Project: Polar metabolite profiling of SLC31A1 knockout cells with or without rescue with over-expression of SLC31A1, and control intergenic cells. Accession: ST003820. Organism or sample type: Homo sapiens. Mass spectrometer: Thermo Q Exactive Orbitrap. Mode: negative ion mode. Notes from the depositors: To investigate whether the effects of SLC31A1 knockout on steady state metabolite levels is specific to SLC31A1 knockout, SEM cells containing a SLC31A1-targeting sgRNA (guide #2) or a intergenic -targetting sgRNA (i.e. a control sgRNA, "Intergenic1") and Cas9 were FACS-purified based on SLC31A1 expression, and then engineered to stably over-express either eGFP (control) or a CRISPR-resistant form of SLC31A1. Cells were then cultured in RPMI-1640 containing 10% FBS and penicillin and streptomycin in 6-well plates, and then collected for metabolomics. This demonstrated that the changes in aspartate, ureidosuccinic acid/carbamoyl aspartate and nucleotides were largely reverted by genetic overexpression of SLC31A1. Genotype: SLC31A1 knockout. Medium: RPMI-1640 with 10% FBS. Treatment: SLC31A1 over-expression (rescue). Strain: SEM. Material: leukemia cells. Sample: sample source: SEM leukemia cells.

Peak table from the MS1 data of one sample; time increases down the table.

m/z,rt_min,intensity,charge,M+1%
289.018,8.37,2.6e5,-,-
295.885,8.39,1.4e6,-,-
365.084,8.39,1.4e6,-,-
375.085,8.39,1.3e6,1,23
344.078,8.39,1.2e6,-,-
374.089,8.39,3.6e5,-,-
297.883,8.39,1.5e6,-,-
167.021,8.39,9.8e5,-,-
153.031,8.39,4.6e5,-,-
262.950,8.39,4.1e5,-,-
185.057,8.39,3.1e5,-,-
157.037,8.39,2.5e5,-,-
279.069,8.42,6.9e5,-,-
367.099,8.42,4.2e5,-,-
110.025,8.42,3.3e5,-,-
324.062,8.42,2.5e5,-,-
334.058,8.45,9.3e5,-,-
157.012,8.45,4.6e5,-,-
664.118,8.45,4.5e5,1,24
101.004,8.45,4.3e5,-,-
299.880,8.45,2.8e5,-,-
304.048,8.47,2.1e6,-,-
452.091,8.47,2.9e5,-,-
135.024,8.47,3.0e6,-,-
338.078,8.47,2.2e6,-,-
279.069,8.47,2.0e6,-,-
135.034,8.47,1.8e6,-,-
199.805,8.47,1.6e6,-,-
211.001,8.47,1.3e6,-,-
423.076,8.47,9.1e5,-,-
329.073,8.47,8.9e5,-,-
343.034,8.47,7.5e5,-,-
303.052,8.47,5.5e5,-,-
353.070,8.47,3.7e5,-,-
178.815,8.47,3.5e5,-,-
363.997,8.47,3.2e5,-,-
479.065,8.47,3.0e5,-,-
279.091,8.47,2.6e5,-,-
371.029,8.49,3.3e5,-,-
135.035,8.50,3.3e6,-,-
